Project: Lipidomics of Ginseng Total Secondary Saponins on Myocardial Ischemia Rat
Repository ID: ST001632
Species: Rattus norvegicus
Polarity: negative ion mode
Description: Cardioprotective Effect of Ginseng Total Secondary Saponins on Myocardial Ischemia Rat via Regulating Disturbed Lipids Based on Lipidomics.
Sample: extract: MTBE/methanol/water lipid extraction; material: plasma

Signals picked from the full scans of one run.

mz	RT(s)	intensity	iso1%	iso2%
713.474	63	4.2e3	-	-
740.493	196	5.1e3	-	-
949.673	208	1.2e4	43	-
514.285	218	6.1e3	-	-
429.196	222	1.3e4	17	-
512.269	223	5.2e3	-	-
740.493	229	2.4e3	-	-
498.290	238	4.4e3	-	-
514.285	240	7.2e3	-	-
498.290	249	6.5e3	-	-
496.274	250	2.9e3	-	-
508.292	250	2.1e3	-	-
514.285	251	5.7e3	-	-
713.474	291	1.4e3	-	-
453.286	303	4.4e3	-	-
498.290	304	4.4e3	-	-
453.287	307	5.1e3	-	-
713.474	314	1.7e3	-	-
498.290	315	4.2e3	-	-
593.131	316	2.6e3	-	-
451.271	317	6.2e3	-	-
556.326	323	4.3e3	-	-
599.329	331	2.4e3	-	-
453.287	339	1.2e4	30	-
713.474	340	1.8e3	-	-
437.292	345	4.5e3	-	-
660.168	375	5.4e3	36	-
949.673	384	2.9e3	-	-
536.300	402	2.4e3	-	-
950.677	410	1.9e3	-	-
437.291	411	3.0e3	-	-
501.323	412	3.7e3	-	-
529.290	415	2.9e3	-	-
502.271	415	2.3e3	-	-
580.288	416	1.0e4	35	-
950.677	422	1.5e3	-	-
654.303	423	3.8e3	-	-
610.316	425	2.9e3	-	-
630.303	428	4.9e3	-	-
424.248	431	5.8e3	-	-
556.326	433	5.9e3	-	-
643.289	433	5.3e3	-	-
476.311	433	2.4e3	-	-
595.290	434	1.0e4	31	-
668.274	435	4.8e3	-	-
1031.636	435	3.6e3	70	-
528.287	435	3.2e3	-	-
555.306	436	1.1e4	25	-
687.277	436	8.9e3	36	-
674.291	436	4.1e3	-	-
596.274	436	2.2e3	-	-
623.293	436	2.1e3	-	-
622.276	436	1.5e3	-	-
804.486	439	5.7e3	53	-
538.351	440	1.1e3	-	-
989.676	442	6.5e3	56	-
1057.651	442	3.7e3	68	-
830.502	443	1.3e4	51	-
564.305	443	5.5e3	-	-
854.502	443	3.6e3	48	-
540.332	443	2.1e3	-	-
700.306	445	6.9e3	-	-
649.309	445	5.2e3	-	-
1085.672	445	4.2e3	-	-
565.228	445	1.1e3	-	-
695.293	446	4.9e3	-	-
600.390	446	2.1e3	-	-
1045.650	447	5.4e3	57	-
627.409	447	3.5e3	-	-
588.097	447	1.1e3	-	-
588.633	447	7.9e2	-	-
588.341	448	1.2e4	-	-
594.302	448	1.0e4	34	-
724.306	448	7.6e3	-	-
588.313	448	7.4e3	46	-
1069.648	448	6.3e3	-	-
672.292	448	3.5e3	-	-
640.293	448	2.8e3	-	-
588.195	448	2.2e3	-	-
589.359	448	2.0e3	-	-
589.298	448	1.8e3	-	-
581.301	448	1.7e3	-	-
588.032	448	1.5e3	-	-
588.106	448	1.5e3	-	-
589.400	448	1.4e3	-	-
588.139	448	1.4e3	146	-
588.127	448	1.3e3	131	-
646.290	449	3.9e3	-	-
588.428	449	2.6e3	-	-
702.312	449	2.0e3	-	-
588.191	449	2.0e3	-	-
589.302	449	1.2e3	-	-
853.578	450	1.3e4	52	-
791.491	450	5.7e3	-	-
716.474	450	3.7e3	-	-
602.302	451	1.4e4	-	-
629.321	451	1.3e4	-	-
622.289	452	5.0e3	-	-
552.309	452	3.4e3	-	-
826.559	453	1.3e4	48	35
742.289	453	4.6e3	-	-
616.292	453	3.8e3	-	-
648.293	454	5.6e3	-	-
603.342	454	4.3e3	-	-
603.305	454	3.9e3	-	-
608.357	455	6.1e3	-	-
588.090	455	2.8e3	-	-
564.616	455	2.5e3	-	-
589.310	456	1.2e4	-	-
1124.656	456	7.6e3	-	-
571.289	456	7.3e3	-	-
1121.634	456	5.8e3	-	-
678.311	456	4.2e3	-	-
565.347	456	3.8e3	-	-
588.121	456	3.5e3	130	-
563.909	456	2.5e3	158	-
588.564	457	2.7e3	-	-
524.279	458	1.4e4	-	-
528.310	458	1.1e4	-	-
1175.655	458	1.0e4	104	-
504.310	458	1.0e4	-	-
589.353	458	8.2e3	-	-
1084.627	458	5.1e3	-	-
588.075	458	4.7e3	156	-
588.629	458	4.2e3	-	-
588.104	458	4.0e3	159	-
588.036	458	3.7e3	93	-
588.101	458	3.5e3	-	-
564.140	458	3.1e3	116	-
588.671	458	3.0e3	-	-
588.594	458	3.0e3	-	-
588.587	458	2.7e3	-	-
564.146	458	2.6e3	150	-
588.581	458	2.2e3	-	-
1134.674	459	1.2e4	-	-
567.339	459	1.0e4	-	-
1097.636	459	5.7e3	-	-
589.298	459	5.3e3	-	-
588.050	459	3.2e3	70	-
565.273	459	2.5e3	-	-
587.941	459	2.3e3	-	-
588.060	459	2.0e3	112	-
673.309	460	6.1e3	-	-
588.216	460	5.9e3	70	-
588.174	460	3.9e3	62	-
588.521	460	1.8e3	-	-
1043.613	461	9.4e3	56	-
632.358	461	4.5e3	-	-
1019.613	462	1.2e4	-	-
672.293	462	4.4e3	-	-
680.318	462	4.0e3	-	-
853.578	463	1.1e4	59	-
568.266	463	5.5e3	-	-
868.519	463	3.8e3	-	-
792.495	463	3.1e3	-	-
904.575	463	3.1e3	-	-
844.518	463	2.7e3	-	-
600.390	463	2.7e3	-	-
971.613	464	4.9e3	-	-
1100.656	464	2.4e3	-	-
552.331	466	1.4e4	30	-
928.571	466	7.1e3	-	-
589.323	466	4.4e3	-	-
792.578	466	4.1e3	-	-
541.310	466	2.9e3	-	-
540.670	466	1.8e3	-	-
541.260	466	1.7e3	-	-
952.571	467	1.1e4	-	-
457.236	467	6.5e3	-	-
540.581	467	2.5e3	-	-
540.653	467	1.7e3	-	-
1037.635	468	4.3e3	-	-
625.309	469	1.1e4	-	-
1109.681	469	9.2e3	62	-
540.060	469	1.8e3	-	-
715.471	470	9.1e3	41	-
791.491	470	7.1e3	-	-
682.334	470	5.7e3	-	-
598.289	471	7.0e3	-	-
627.409	472	3.3e3	-	-
693.293	472	2.0e3	-	-
888.505	473	4.6e3	-	-
550.352	474	5.9e3	-	-
452.279	474	5.0e3	-	-
624.292	476	1.1e4	-	-
738.276	476	5.3e3	-	-
654.311	478	5.3e3	-	-
1035.564	478	1.0e4	40	-
1035.515	478	8.9e3	-	-
1035.374	478	4.5e3	287	-
1036.784	478	4.3e3	-	-
1036.081	478	4.2e3	-	-
1035.424	478	3.8e3	194	-
1035.407	478	3.8e3	95	-
541.939	478	3.3e3	-	-
584.322	478	3.3e3	-	-
608.294	478	3.2e3	-	-
1035.534	479	7.1e3	-	-
540.109	479	6.1e3	80	-
540.072	479	5.7e3	72	-
540.034	479	5.1e3	-	-
540.049	479	4.9e3	-	-
540.560	479	4.9e3	-	-
540.066	479	4.5e3	91	-
540.606	479	4.5e3	-	-
540.094	479	4.5e3	-	-
540.043	479	4.0e3	-	-
539.916	479	4.0e3	-	-
540.046	479	3.9e3	-	-
539.861	479	3.7e3	-	-
540.639	479	3.5e3	-	-
540.014	479	3.4e3	-	-
1036.004	479	2.7e3	-	-
584.357	480	8.8e3	-	-
1036.738	480	6.3e3	-	-
1035.392	480	4.2e3	243	-
1035.873	480	4.0e3	-	-
540.068	480	4.0e3	103	-
540.777	480	3.7e3	-	-
539.921	480	3.3e3	-	-
540.700	480	3.3e3	-	-
539.932	480	3.2e3	-	-
539.827	480	3.1e3	-	-
517.841	481	9.7e3	-	-
1036.725	481	5.1e3	-	-
1036.581	481	4.9e3	-	-
1035.347	481	3.9e3	160	-
539.974	481	3.7e3	-	-
539.747	481	2.5e3	-	-
1105.659	482	1.3e4	-	-
1036.532	482	5.4e3	-	-
539.791	482	4.6e3	131	-
1035.244	482	3.2e3	-	-
590.333	483	5.5e3	-	-
608.307	484	8.9e3	-	-
1165.623	484	7.6e3	-	-
1035.969	484	4.5e3	-	-
592.293	485	6.2e3	-	-
610.324	487	6.5e3	-	-
658.334	487	6.2e3	-	-
598.290	488	6.5e3	-	-
592.353	488	6.0e3	-	-
579.342	488	5.4e3	-	-
625.295	488	3.1e3	-	-
625.309	489	9.1e3	-	-
1109.681	489	3.9e3	-	-
600.390	492	2.9e3	-	-
826.559	493	1.1e4	-	-
1111.697	495	4.4e3	-	-
627.409	495	3.2e3	-	-
566.083	495	2.0e3	86	-
1061.643	495	2.0e3	-	-
566.121	495	1.7e3	-	-
566.036	495	1.4e3	-	-
565.964	495	1.4e3	-	-
697.308	496	7.3e3	-	-
610.373	496	4.9e3	-	-
567.289	496	2.0e3	-	-
566.675	496	1.7e3	69	-
566.762	496	1.7e3	100	-
566.657	496	1.6e3	-	-
566.596	496	1.5e3	-	-
566.729	496	1.3e3	100	-
650.308	497	8.4e3	39	-
640.362	497	4.4e3	-	-
846.533	497	2.2e3	-	-
566.076	497	1.5e3	111	-
566.650	497	1.3e3	-	-
651.324	498	1.0e4	34	-
612.352	498	9.9e3	-	-
1104.687	498	7.6e3	-	-
624.305	498	6.8e3	-	-
558.315	498	6.5e3	-	-
791.491	498	6.2e3	49	-
567.367	498	5.2e3	22	-
567.280	498	3.2e3	-	-
764.292	498	3.2e3	-	-
567.401	498	2.6e3	-	-
566.633	498	2.2e3	-	-
566.624	498	2.0e3	-	-
565.936	498	1.9e3	-	-
566.108	498	1.8e3	110	-
565.994	498	1.8e3	-	-
566.716	498	1.8e3	63	-
566.785	498	1.8e3	92	-
566.706	498	1.5e3	-	-
566.748	498	1.3e3	-	-
506.325	499	1.4e4	27	-
1077.668	499	6.4e3	75	-
618.309	499	5.1e3	-	-
680.327	499	4.8e3	-	-
567.390	499	3.3e3	-	-
605.358	499	3.1e3	-	-
566.689	499	2.0e3	-	-
566.004	499	1.4e3	-	-
565.897	499	1.2e3	-	-
566.027	499	1.1e3	-	-
565.722	499	1.1e3	130	-
1075.696	500	7.7e3	58	-
566.281	500	5.4e3	-	-
566.244	500	3.4e3	63	-
566.217	500	3.4e3	58	-
566.127	500	2.7e3	119	-
567.260	500	2.4e3	-	-
566.059	500	2.3e3	84	-
566.092	500	2.2e3	89	-
566.101	500	2.1e3	161	-
566.115	500	2.0e3	163	-
566.664	500	2.0e3	-	-
567.297	500	1.8e3	-	-
566.738	500	1.8e3	90	-
566.048	500	1.8e3	112	-
567.253	500	1.6e3	-	-
565.985	500	1.5e3	-	-
566.644	500	1.2e3	-	-
565.734	500	1.1e3	137	-
827.562	501	5.3e3	35	-
526.341	501	3.2e3	-	-
567.316	501	3.1e3	34	-
566.602	501	2.2e3	-	-
566.518	501	2.0e3	-	-
566.608	501	1.9e3	-	-
860.549	502	1.2e4	58	-
1045.686	503	1.2e4	51	-
543.342	503	4.1e3	-	-
656.309	503	3.2e3	-	-
770.309	503	2.5e3	-	-
950.678	503	1.5e3	-	-
853.578	504	1.0e4	-	-
478.295	505	7.5e3	23	-
684.349	505	4.8e3	-	-
567.340	505	4.6e3	-	-
818.538	506	2.9e3	-	-
1017.707	506	2.2e3	-	-
565.335	509	2.1e3	-	-
554.359	510	1.3e3	-	-
436.284	512	4.8e3	-	-
1063.697	513	9.9e3	43	-
639.324	513	5.2e3	-	-
612.305	513	3.4e3	-	-
848.549	513	3.0e3	-	-
742.500	513	2.6e3	-	-
690.322	514	5.6e3	-	-
684.305	514	4.9e3	-	-
544.318	514	4.7e3	-	-
1101.714	514	3.8e3	-	-
638.308	514	2.2e3	-	-
494.326	514	2.2e3	-	-
752.292	514	1.8e3	-	-
609.352	515	5.9e3	-	-
722.321	515	4.0e3	-	-
582.334	515	3.9e3	-	-
1061.718	515	2.5e3	-	-
600.390	515	2.0e3	-	-
740.476	515	1.4e3	-	-
599.339	516	7.8e2	-	-
667.308	518	1.0e4	32	-
735.296	518	1.5e3	-	-
569.358	519	6.4e3	-	-
688.342	519	2.6e3	-	-
682.325	519	2.2e3	-	-
950.677	519	1.7e3	-	-
618.339	520	3.9e3	-	-
653.302	523	3.9e3	-	-
949.673	524	3.0e3	-	-
462.300	527	3.3e3	-	-
742.500	529	2.6e3	-	-
826.559	530	1.0e4	-	-
626.321	530	9.3e3	-	-
705.341	530	7.6e3	-	-
716.475	530	5.8e3	-	-
654.343	530	3.2e3	-	-
568.044	530	1.3e3	-	-
636.392	530	1.2e3	-	-
636.307	530	1.2e3	-	-
714.478	531	1.3e4	-	-
652.324	531	1.2e4	-	-
600.390	531	3.2e3	-	-
636.322	531	2.8e3	-	-
568.082	531	2.0e3	-	-
567.852	531	1.4e3	-	-
568.980	531	1.2e3	-	-
568.872	531	1.1e3	-	-
569.161	531	1.1e3	-	-
682.343	532	6.1e3	54	-
545.865	532	5.1e3	-	-
828.555	532	3.8e3	-	-
612.352	532	2.3e3	-	-
585.369	532	1.3e3	-	-
569.039	532	1.2e3	-	-
653.340	533	1.3e4	-	-
614.368	533	1.1e4	-	-
1109.721	533	6.1e3	-	-
721.327	533	5.3e3	-	-
509.344	533	3.6e3	-	-
838.595	533	2.7e3	-	-
568.925	533	2.4e3	79	-
568.727	533	1.7e3	-	-
569.072	533	1.5e3	-	-
567.892	533	1.4e3	-	-
